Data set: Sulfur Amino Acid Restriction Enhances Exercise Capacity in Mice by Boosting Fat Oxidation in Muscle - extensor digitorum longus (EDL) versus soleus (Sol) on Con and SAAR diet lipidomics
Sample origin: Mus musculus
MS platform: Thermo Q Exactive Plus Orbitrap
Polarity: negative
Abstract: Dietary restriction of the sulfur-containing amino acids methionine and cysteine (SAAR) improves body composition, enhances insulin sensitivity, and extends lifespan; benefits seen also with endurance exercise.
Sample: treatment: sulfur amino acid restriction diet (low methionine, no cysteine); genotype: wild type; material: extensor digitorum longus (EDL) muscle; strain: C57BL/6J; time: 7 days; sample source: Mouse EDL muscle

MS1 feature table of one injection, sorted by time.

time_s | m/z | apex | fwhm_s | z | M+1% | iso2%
571 | 460.043 | 6.3e5 | 11 | 1 | 17 | 92
571 | 999.813 | 5.5e5 | 11 | - | - | -
571 | 823.441 | 4.3e5 | 7 | 1 | 44 | 19
571 | 850.459 | 4.3e5 | 7 | 1 | 25 | -
571 | 435.177 | 3.9e5 | 11 | - | - | -
571 | 515.387 | 3.8e5 | 14 | - | - | -
571 | 847.485 | 3.5e5 | 14 | 1 | 53 | -
571 | 521.327 | 2.9e5 | 6 | - | - | -
571 | 476.082 | 2.8e5 | 7 | - | - | -
571 | 563.409 | 2.6e5 | 6 | - | - | -
571 | 464.037 | 2.2e5 | 13 | - | - | -
571 | 585.396 | 2.1e5 | 4 | - | - | -
571 | 359.222 | 2.1e5 | 8 | - | - | -
571 | 975.548 | 2.0e5 | 18 | - | - | -
571 | 955.538 | 1.9e5 | 6 | - | - | -
571 | 411.215 | 1.8e5 | 17 | - | - | -
571 | 315.144 | 1.8e5 | 11 | - | - | -
571 | 335.259 | 1.7e5 | 10 | - | - | -
571 | 325.166 | 1.4e5 | 25 | - | - | -
571 | 479.266 | 1.1e5 | 8 | - | - | -
572 | 703.396 | 9.5e5 | 10 | 1 | 45 | -
572 | 611.411 | 8.8e5 | 8 | 1 | 39 | -
572 | 935.500 | 8.4e5 | 8 | 1 | 71 | -
572 | 437.236 | 7.1e5 | 11 | 1 | 14 | -
572 | 724.276 | 6.5e5 | 8 | - | - | -
572 | 439.196 | 5.9e5 | 8 | - | - | -
572 | 463.208 | 4.9e5 | 14 | 1 | 36 | -
572 | 339.254 | 4.7e5 | 15 | - | - | -
572 | 937.565 | 4.6e5 | 7 | 1 | 52 | -
572 | 726.274 | 4.3e5 | 8 | 1 | 29 | -
572 | 477.082 | 4.1e5 | 10 | - | - | -
572 | 236.105 | 3.5e5 | 24 | - | - | -
572 | 679.352 | 3.5e5 | 8 | - | - | -
572 | 637.367 | 3.4e5 | 8 | 1 | 29 | -
572 | 341.198 | 3.1e5 | 8 | - | - | -
572 | 475.082 | 3.1e5 | 10 | - | - | -
572 | 433.331 | 3.0e5 | 15 | - | - | -
572 | 641.319 | 2.8e5 | 7 | - | - | -
572 | 473.167 | 2.8e5 | 6 | - | - | -
572 | 397.178 | 2.7e5 | 8 | - | - | -
572 | 284.177 | 2.4e5 | 7 | - | - | -
572 | 245.103 | 2.2e5 | 11 | - | - | -
572 | 471.083 | 2.2e5 | 10 | - | - | -
572 | 439.164 | 2.1e5 | 8 | - | - | -
572 | 349.275 | 2.0e5 | 15 | - | - | -
572 | 298.706 | 1.9e5 | 7 | - | - | -
572 | 979.845 | 1.8e5 | 7 | - | - | -
572 | 484.124 | 1.8e5 | 7 | - | - | -
572 | 369.160 | 1.5e5 | 7 | - | - | -
572 | 469.332 | 1.1e5 | 18 | - | - | -
574 | 463.283 | 9.5e5 | 14 | 1 | 34 | 23
574 | 393.205 | 9.4e5 | 11 | 1 | 24 | -
574 | 727.516 | 7.9e5 | 8 | 1 | 49 | -
574 | 629.479 | 6.4e5 | 8 | 1 | 47 | -
574 | 826.488 | 5.5e5 | 25 | 1 | 51 | 19
574 | 624.499 | 5.2e5 | 8 | 1 | 45 | -
574 | 431.330 | 4.3e5 | 8 | - | - | -
574 | 886.509 | 4.0e5 | 49 | 1 | 53 | -
574 | 779.620 | 3.7e5 | 7 | - | - | -
574 | 572.417 | 3.7e5 | 15 | - | - | -
574 | 641.406 | 3.1e5 | 7 | 1 | 67 | -
574 | 955.583 | 3.0e5 | 10 | 1 | 66 | -
574 | 377.214 | 2.9e5 | 11 | - | - | -
574 | 553.447 | 2.7e5 | 14 | - | - | -
574 | 567.463 | 2.5e5 | 11 | - | - | -
574 | 265.217 | 2.5e5 | 13 | - | - | -
574 | 675.391 | 2.4e5 | 10 | - | - | -
574 | 551.432 | 2.1e5 | 13 | - | - | -
574 | 399.127 | 2.1e5 | 8 | - | - | -
574 | 384.312 | 2.0e5 | 7 | - | - | -
574 | 479.084 | 1.9e5 | 10 | - | - | -
574 | 257.140 | 1.8e5 | 10 | - | - | -
574 | 787.465 | 1.8e5 | 14 | - | - | -
574 | 347.259 | 1.7e5 | 61 | - | - | -
574 | 281.176 | 1.6e5 | 38 | - | - | -
575 | 509.421 | 9.8e5 | 20 | - | - | -
575 | 239.202 | 6.9e5 | 15 | 1 | 12 | -
575 | 539.432 | 5.1e5 | 18 | - | - | -
575 | 490.302 | 5.0e5 | 14 | 1 | 43 | -
575 | 681.401 | 4.4e5 | 8 | - | - | -
575 | 744.396 | 2.3e5 | 4 | - | - | -
575 | 516.391 | 1.5e5 | 14 | - | - | -
576 | 957.597 | 4.9e5 | 7 | - | - | -
576 | 294.180 | 2.5e5 | 14 | - | - | -
576 | 519.312 | 2.0e5 | 4 | - | - | -
576 | 638.514 | 1.7e5 | 6 | - | - | -
576 | 377.086 | 1.6e5 | 28 | - | - | -
576 | 596.394 | 1.3e5 | 22 | - | - | -
576 | 858.478 | 1.2e5 | 14 | - | - | -
578 | 647.408 | 4.5e5 | 7 | 1 | 57 | -
578 | 353.306 | 4.4e5 | 14 | - | - | -
578 | 717.411 | 3.2e5 | 10 | - | - | -
578 | 965.598 | 3.0e5 | 4 | - | - | -
578 | 904.556 | 3.0e5 | 34 | 1 | 65 | -
578 | 738.291 | 2.0e5 | 6 | - | - | -
578 | 769.454 | 1.8e5 | 8 | 1 | 39 | -
578 | 969.648 | 1.5e5 | 8 | - | - | -
578 | 978.567 | 1.4e5 | 20 | - | - | -
578 | 597.398 | 1.3e5 | 17 | - | - | -
579 | 741.531 | 7.7e5 | 10 | 1 | 40 | -
579 | 971.614 | 6.0e5 | 7 | 1 | 61 | -
579 | 793.635 | 3.3e5 | 8 | 1 | 46 | -
579 | 383.317 | 2.5e5 | 33 | - | - | -
579 | 852.503 | 2.2e5 | 27 | - | - | -
579 | 497.421 | 2.0e5 | 18 | - | - | -
579 | 612.450 | 1.9e5 | 17 | - | - | -
579 | 423.221 | 1.5e5 | 6 | - | - | -
579 | 442.088 | 1.4e5 | 8 | - | - | -
579 | 231.087 | 1.3e5 | 38 | - | - | -
581 | 985.630 | 7.9e5 | 8 | 1 | 64 | 25
581 | 451.252 | 7.4e5 | 10 | 1 | 31 | -
581 | 542.197 | 6.1e5 | 21 | 1 | 50 | -
581 | 464.314 | 5.2e5 | 21 | - | - | -
581 | 314.039 | 4.7e5 | 17 | - | - | -
581 | 979.614 | 4.2e5 | 7 | - | - | -
581 | 391.230 | 4.0e5 | 7 | - | - | -
581 | 465.395 | 3.8e5 | 21 | 1 | 46 | -
581 | 449.192 | 3.6e5 | 20 | 1 | 17 | -
581 | 493.298 | 3.1e5 | 20 | - | - | -
581 | 510.424 | 2.8e5 | 20 | - | - | -
581 | 427.307 | 2.7e5 | 18 | - | - | -
581 | 765.641 | 2.6e5 | 7 | - | - | -
581 | 544.422 | 2.4e5 | 13 | - | - | -
581 | 707.382 | 2.2e5 | 13 | - | - | -
581 | 748.585 | 2.0e5 | 7 | 1 | 38 | -
581 | 689.406 | 1.9e5 | 8 | - | - | -
581 | 565.447 | 1.8e5 | 7 | - | - | -
581 | 495.259 | 1.8e5 | 7 | - | - | -
581 | 540.435 | 1.8e5 | 20 | - | - | -
581 | 298.193 | 1.7e5 | 6 | - | - | -
581 | 298.157 | 1.7e5 | 13 | - | - | -
581 | 355.322 | 1.6e5 | 18 | - | - | -
581 | 831.490 | 1.6e5 | 6 | - | - | -
581 | 425.231 | 1.6e5 | 8 | - | - | -
581 | 487.183 | 1.6e5 | 11 | - | - | -
581 | 375.234 | 1.5e5 | 13 | - | - | -
581 | 528.391 | 1.4e5 | 15 | - | - | -
582 | 481.426 | 8.4e5 | 13 | 1 | 35 | -
582 | 731.427 | 7.1e5 | 17 | 1 | 43 | -
582 | 474.059 | 5.5e5 | 20 | 1 | 26 | 91
582 | 511.437 | 3.9e5 | 13 | - | - | -
582 | 465.304 | 3.0e5 | 18 | - | - | -
582 | 453.212 | 2.7e5 | 10 | - | - | -
582 | 665.398 | 2.6e5 | 6 | - | - | -
582 | 387.291 | 1.9e5 | 59 | - | - | -
582 | 609.475 | 1.9e5 | 21 | - | - | -
582 | 375.290 | 1.9e5 | 60 | - | - | -
582 | 834.465 | 1.8e5 | 13 | - | - | -
582 | 411.194 | 1.7e5 | 6 | - | - | -
582 | 418.275 | 1.7e5 | 7 | - | - | -
582 | 868.498 | 1.6e5 | 17 | - | - | -
582 | 489.097 | 1.6e5 | 15 | - | - | -
582 | 664.965 | 1.6e5 | 22 | - | - | -
582 | 487.393 | 1.5e5 | 10 | - | - | -
582 | 997.587 | 1.4e5 | 7 | - | - | -
582 | 655.334 | 1.3e5 | 15 | - | - | -
582 | 507.442 | 1.3e5 | 11 | - | - | -
582 | 493.390 | 1.1e5 | 13 | - | - | -
583 | 611.469 | 7.3e5 | 8 | 1 | 46 | -
583 | 633.450 | 6.1e5 | 10 | 1 | 38 | -
583 | 752.307 | 3.7e5 | 10 | 1 | 63 | 65
583 | 469.353 | 3.2e5 | 10 | - | - | -
583 | 771.469 | 2.4e5 | 14 | 1 | 66 | -
583 | 523.437 | 1.9e5 | 32 | - | - | -
583 | 870.513 | 1.6e5 | 26 | 1 | 56 | -
583 | 498.140 | 1.1e5 | 11 | - | - | -
585 | 289.217 | 8.4e5 | 10 | 1 | 19 | -
585 | 563.409 | 7.9e5 | 10 | 1 | 42 | -
585 | 389.291 | 4.3e5 | 17 | 1 | 30 | 24
585 | 379.247 | 3.2e5 | 10 | - | - | -
585 | 361.275 | 2.2e5 | 34 | - | - | -
585 | 478.227 | 2.1e5 | 18 | - | - | -
585 | 333.220 | 1.6e5 | 7 | - | - | -
585 | 531.430 | 1.6e5 | 4 | - | - | -
585 | 557.479 | 1.4e5 | 6 | - | - | -
585 | 853.508 | 1.4e5 | 21 | - | - | -
585 | 623.490 | 1.3e5 | 13 | - | - | -
585 | 586.433 | 1.3e5 | 10 | - | - | -
585 | 355.202 | 1.2e5 | 7 | - | - | -
586 | 645.412 | 2.2e5 | 6 | - | - | -
586 | 465.320 | 1.8e5 | 15 | - | - | -
586 | 478.053 | 1.6e5 | 14 | - | - | -
586 | 701.391 | 1.6e5 | 10 | 1 | 38 | -
586 | 453.179 | 1.5e5 | 17 | - | - | -
586 | 631.495 | 1.5e5 | 7 | - | - | -
586 | 740.616 | 1.3e5 | 8 | - | - | -
586 | 331.228 | 1.2e5 | 26 | - | - | -
586 | 466.308 | 1.2e5 | 11 | - | - | -
586 | 458.086 | 1.1e5 | 7 | - | - | -
586 | 553.483 | 1.1e5 | 25 | - | - | -
586 | 391.209 | 1.1e5 | 7 | - | - | -
586 | 451.343 | 1.0e5 | 8 | - | - | -
588 | 275.202 | 4.0e5 | 14 | 1 | 26 | -
588 | 685.397 | 3.7e5 | 20 | 1 | 53 | -
588 | 623.409 | 1.9e5 | 8 | - | - | -
588 | 927.813 | 1.7e5 | 7 | - | - | -
588 | 581.479 | 1.7e5 | 27 | - | - | -
588 | 477.394 | 1.5e5 | 11 | - | - | -
588 | 551.409 | 1.5e5 | 6 | - | - | -
589 | 313.047 | 9.6e5 | 18 | 1 | 22 | -
589 | 415.307 | 2.7e5 | 18 | - | - | -
589 | 355.285 | 2.2e5 | 31 | - | - | -
589 | 569.458 | 1.9e5 | 8 | 1 | 27 | -
589 | 553.227 | 1.6e5 | 7 | - | - | -
589 | 524.440 | 1.2e5 | 21 | - | - | -
589 | 661.424 | 1.1e5 | 8 | - | - | -
589 | 494.301 | 1.0e5 | 15 | - | - | -
590 | 477.224 | 6.0e5 | 21 | - | - | -
590 | 757.610 | 4.8e5 | 14 | 1 | 49 | -
590 | 973.629 | 2.9e5 | 10 | 1 | 64 | -
590 | 669.510 | 2.1e5 | 11 | - | - | -
590 | 337.237 | 2.0e5 | 10 | - | - | -
590 | 351.291 | 1.9e5 | 26 | - | - | -
590 | 367.228 | 1.7e5 | 7 | - | - | -
590 | 488.098 | 1.5e5 | 20 | - | - | -
590 | 453.359 | 1.4e5 | 22 | - | - | -
590 | 371.280 | 1.1e5 | 7 | - | - | -
590 | 374.176 | 1.0e5 | 15 | - | - | -
592 | 277.217 | 1.0e6 | 17 | 1 | 22 | -
592 | 760.586 | 5.8e5 | 11 | 1 | 46 | -
592 | 733.566 | 5.0e5 | 10 | 1 | 61 | -
592 | 350.176 | 3.2e5 | 10 | - | - | -
592 | 491.098 | 2.4e5 | 20 | - | - | -
592 | 597.400 | 1.7e5 | 6 | - | - | -
592 | 591.441 | 1.5e5 | 13 | - | - | -
592 | 373.275 | 1.5e5 | 33 | - | - | -
592 | 385.275 | 1.4e5 | 18 | - | - | -
592 | 345.163 | 1.2e5 | 6 | - | - | -
592 | 474.286 | 1.1e5 | 26 | - | - | -
592 | 523.473 | 1.1e5 | 17 | - | - | -
592 | 979.578 | 1.0e5 | 15 | - | - | -
592 | 295.156 | 1.0e5 | 22 | - | - | -
593 | 301.389 | 5.5e5 | 11 | - | - | -
593 | 439.380 | 3.9e5 | 14 | 1 | 42 | -
593 | 377.231 | 1.5e5 | 22 | - | - | -
593 | 411.201 | 1.2e5 | 6 | - | - | -
593 | 607.494 | 1.2e5 | 42 | - | - | -
593 | 407.221 | 1.1e5 | 18 | - | - | -
593 | 445.346 | 1.1e5 | 8 | - | - | -
595 | 719.427 | 3.0e5 | 14 | 1 | 40 | -
595 | 848.566 | 1.7e5 | 10 | 1 | 49 | -
595 | 579.463 | 1.3e5 | 57 | - | - | -
596 | 864.562 | 2.4e5 | 19 | 1 | 66 | -
596 | 437.192 | 1.9e5 | 11 | - | - | -
596 | 912.561 | 1.9e5 | 34 | 1 | 58 | -
596 | 595.494 | 1.6e5 | 67 | - | - | -
596 | 961.630 | 1.4e5 | 13 | - | - | -
597 | 409.369 | 9.0e5 | 14 | 1 | 30 | -
597 | 993.861 | 5.9e5 | 8 | 1 | 66 | 26
597 | 359.177 | 4.3e5 | 18 | 1 | 32 | 39
597 | 386.195 | 4.3e5 | 18 | 1 | 33 | -
597 | 530.197 | 3.9e5 | 14 | 1 | 33 | -
597 | 810.493 | 2.8e5 | 28 | 1 | 57 | 29
597 | 491.411 | 2.2e5 | 14 | - | - | -
599 | 253.254 | 3.1e5 | 13 | - | - | -
599 | 819.649 | 2.5e5 | 10 | 1 | 47 | -
599 | 315.253 | 1.8e5 | 7 | - | - | -
599 | 945.791 | 1.3e5 | 7 | - | - | -
599 | 495.100 | 1.3e5 | 7 | - | - | -
599 | 657.511 | 1.1e5 | 19 | - | - | -
599 | 740.302 | 1.1e5 | 6 | - | - | -
600 | 725.642 | 5.7e5 | 10 | 1 | 48 | -
600 | 439.252 | 3.8e5 | 18 | 1 | 29 | -
600 | 793.629 | 3.5e5 | 11 | 1 | 59 | -
600 | 811.588 | 2.0e5 | 12 | 1 | 75 | -
600 | 786.640 | 1.8e5 | 7 | - | - | -
600 | 547.226 | 1.5e5 | 19 | - | - | -
600 | 485.349 | 1.4e5 | 10 | - | - | -
600 | 821.660 | 1.4e5 | 6 | - | - | -
600 | 842.479 | 1.3e5 | 10 | - | - | -
600 | 441.179 | 1.1e5 | 15 | - | - | -
602 | 393.338 | 5.8e5 | 11 | 1 | 30 | -
602 | 481.299 | 2.9e5 | 15 | - | - | -
602 | 385.169 | 2.7e5 | 8 | - | - | -
602 | 369.204 | 2.0e5 | 14 | - | - | -
602 | 687.411 | 1.9e5 | 24 | - | - | -
602 | 283.207 | 1.7e5 | 10 | - | - | -
602 | 427.166 | 1.5e5 | 7 | - | - | -
602 | 949.630 | 1.4e5 | 6 | - | - | -
602 | 441.212 | 1.2e5 | 15 | - | - | -
602 | 381.262 | 1.0e5 | 10 | - | - | -
603 | 659.550 | 5.0e5 | 8 | 1 | 38 | 39
603 | 683.595 | 4.8e5 | 12 | 1 | 47 | -
603 | 479.411 | 3.9e5 | 29 | 1 | 37 | -
603 | 686.569 | 3.6e5 | 11 | 1 | 56 | -
603 | 707.428 | 2.7e5 | 11 | 1 | 48 | -
603 | 379.230 | 1.8e5 | 17 | - | - | -
603 | 377.306 | 1.4e5 | 48 | - | - | -
603 | 512.440 | 1.2e5 | 17 | - | - | -
603 | 925.797 | 1.0e5 | 8 | - | - | -
604 | 965.760 | 5.3e5 | 13 | 1 | 58 | 25
604 | 465.223 | 5.3e5 | 18 | 1 | 28 | -
604 | 610.409 | 4.4e5 | 17 | 1 | 27 | -
604 | 760.300 | 3.4e5 | 11 | 1 | 50 | -
604 | 857.594 | 3.1e5 | 15 | 1 | 50 | -
604 | 507.442 | 2.5e5 | 14 | - | - | -
604 | 997.765 | 2.4e5 | 11 | 1 | 57 | -
604 | 239.121 | 1.9e5 | 7 | - | - | -
604 | 829.631 | 1.7e5 | 13 | 1 | 66 | -
604 | 961.568 | 1.6e5 | 11 | - | - | -
604 | 954.832 | 1.4e5 | 10 | - | - | -
604 | 535.437 | 1.3e5 | 22 | - | - | -
604 | 999.870 | 1.2e5 | 7 | - | - | -
604 | 817.630 | 1.2e5 | 7 | - | - | -
604 | 679.629 | 1.0e5 | 8 | - | - | -
606 | 813.597 | 1.0e6 | 13 | 1 | 48 | 12
606 | 699.601 | 7.1e5 | 14 | 1 | 68 | 15
606 | 397.205 | 5.1e5 | 18 | 1 | 23 | -
606 | 367.322 | 3.2e5 | 13 | 1 | 27 | -
606 | 758.970 | 3.0e5 | 15 | 1 | 48 | -
606 | 495.442 | 2.7e5 | 13 | 1 | 46 | -
606 | 497.421 | 2.7e5 | 17 | 1 | 34 | -
606 | 789.637 | 2.6e5 | 15 | 1 | 57 | -
606 | 404.296 | 2.6e5 | 17 | - | - | -
606 | 763.282 | 2.5e5 | 14 | 1 | 55 | -
606 | 736.228 | 2.3e5 | 11 | 1 | 50 | 32
606 | 761.941 | 2.2e5 | 15 | 1 | 58 | -
606 | 734.957 | 2.0e5 | 15 | 1 | 45 | 23
606 | 555.442 | 1.9e5 | 10 | 1 | 26 | -
606 | 860.448 | 1.4e5 | 17 | - | - | -
606 | 805.611 | 1.3e5 | 17 | - | - | -
606 | 795.587 | 1.3e5 | 11 | 1 | 72 | -
606 | 834.604 | 1.2e5 | 14 | - | - | -
606 | 337.194 | 1.2e5 | 11 | - | - | -
606 | 993.788 | 1.2e5 | 11 | - | - | -
606 | 545.348 | 1.1e5 | 7 | - | - | -
606 | 831.643 | 1.0e5 | 7 | - | - | -
606 | 423.348 | 1.0e5 | 36 | - | - | -
606 | 527.431 | 9.8e4 | 18 | - | - | -
607 | 941.829 | 5.0e5 | 18 | 1 | 79 | 36
607 | 831.556 | 4.2e5 | 14 | 1 | 68 | -
607 | 425.400 | 4.1e5 | 12 | 1 | 39 | -
607 | 806.607 | 3.9e5 | 19 | 1 | 51 | -
607 | 537.452 | 2.6e5 | 18 | - | - | -
607 | 525.453 | 2.1e5 | 14 | - | - | -
607 | 319.228 | 1.8e5 | 11 | - | - | -
607 | 543.442 | 1.6e5 | 8 | - | - | -
607 | 803.617 | 1.5e5 | 8 | - | - | -
607 | 787.620 | 1.3e5 | 11 | - | - | -
607 | 862.444 | 1.3e5 | 13 | 1 | 77 | -
607 | 526.456 | 1.2e5 | 14 | - | - | -
607 | 548.016 | 1.1e5 | 43 | - | - | -
607 | 823.623 | 1.1e5 | 13 | 1 | 42 | -
608 | 779.589 | 5.6e5 | 17 | 1 | 54 | 56
608 | 425.218 | 3.0e5 | 10 | - | - | -
608 | 831.492 | 2.3e5 | 11 | 1 | 45 | -
608 | 953.830 | 2.0e5 | 13 | - | - | -
608 | 484.084 | 1.3e5 | 10 | - | - | -
608 | 558.437 | 1.1e5 | 6 | - | - | -
608 | 868.534 | 1.1e5 | 17 | - | - | -
608 | 923.633 | 1.1e5 | 10 | - | - | -
608 | 758.935 | 1.0e5 | 8 | - | - | -
608 | 955.841 | 1.0e5 | 11 | - | - | -
610 | 291.233 | 2.7e5 | 36 | - | - | -
610 | 282.244 | 1.5e5 | 8 | - | - | -
610 | 234.976 | 1.1e5 | 60 | - | - | -
610 | 425.327 | 1.1e5 | 10 | - | - | -
610 | 817.584 | 1.0e5 | 18 | - | - | -
610 | 597.473 | 9.8e4 | 21 | - | - | -
611 | 281.249 | 1.0e6 | 15 | 1 | 18 | -
611 | 242.176 | 9.9e5 | 10 | 1 | 14 | -
611 | 499.364 | 3.5e5 | 10 | 1 | 35 | -
611 | 335.221 | 2.0e5 | 15 | - | - | -
611 | 405.300 | 1.7e5 | 21 | - | - | -
611 | 785.449 | 1.6e5 | 7 | 1 | 44 | -
611 | 848.444 | 1.6e5 | 7 | - | - | -
611 | 505.426 | 1.3e5 | 15 | - | - | -
611 | 416.022 | 1.2e5 | 48 | - | - | -
611 | 641.427 | 1.2e5 | 13 | - | - | -
613 | 421.369 | 5.8e5 | 18 | 1 | 30 | -
615 | 846.551 | 2.4e5 | 20 | - | - | -
615 | 407.353 | 1.1e5 | 18 | - | - | -
615 | 711.449 | 1.1e5 | 11 | - | - | -
617 | 270.252 | 2.2e5 | 43 | - | - | -
617 | 455.317 | 1.0e5 | 13 | - | - | -
618 | 323.221 | 6.5e5 | 11 | 1 | 17 | -
618 | 459.362 | 4.8e5 | 10 | 1 | 26 | 32
618 | 505.388 | 1.9e5 | 11 | 1 | 40 | -
618 | 486.380 | 1.8e5 | 8 | - | - | -
618 | 335.179 | 1.8e5 | 10 | - | - | -
618 | 405.224 | 9.8e4 | 10 | - | - | -
620 | 386.328 | 6.4e5 | 11 | 1 | 27 | -
620 | 905.559 | 1.4e5 | 28 | 1 | 42 | -
620 | 749.562 | 1.0e5 | 10 | - | - | -
621 | 327.254 | 4.7e5 | 11 | - | - | -
621 | 241.339 | 1.9e5 | 13 | - | - | -
621 | 956.587 | 1.8e5 | 28 | 1 | 58 | -
621 | 293.249 | 1.6e5 | 34 | - | - | -
621 | 847.554 | 1.2e5 | 21 | - | - | -
621 | 529.403 | 9.9e4 | 14 | - | - | -
622 | 493.427 | 8.6e5 | 15 | 1 | 33 | -
622 | 757.611 | 3.6e5 | 13 | 1 | 63 | -
622 | 733.567 | 2.5e5 | 14 | 1 | 50 | -
622 | 439.416 | 2.2e5 | 13 | 1 | 32 | -
622 | 822.552 | 2.0e5 | 27 | 1 | 44 | -
622 | 556.423 | 1.8e5 | 14 | - | - | -
622 | 467.375 | 1.6e5 | 14 | 1 | 35 | -
622 | 761.591 | 1.6e5 | 10 | - | - | -
622 | 655.444 | 1.4e5 | 11 | 1 | 48 | -
622 | 894.550 | 1.3e5 | 28 | 1 | 68 | -
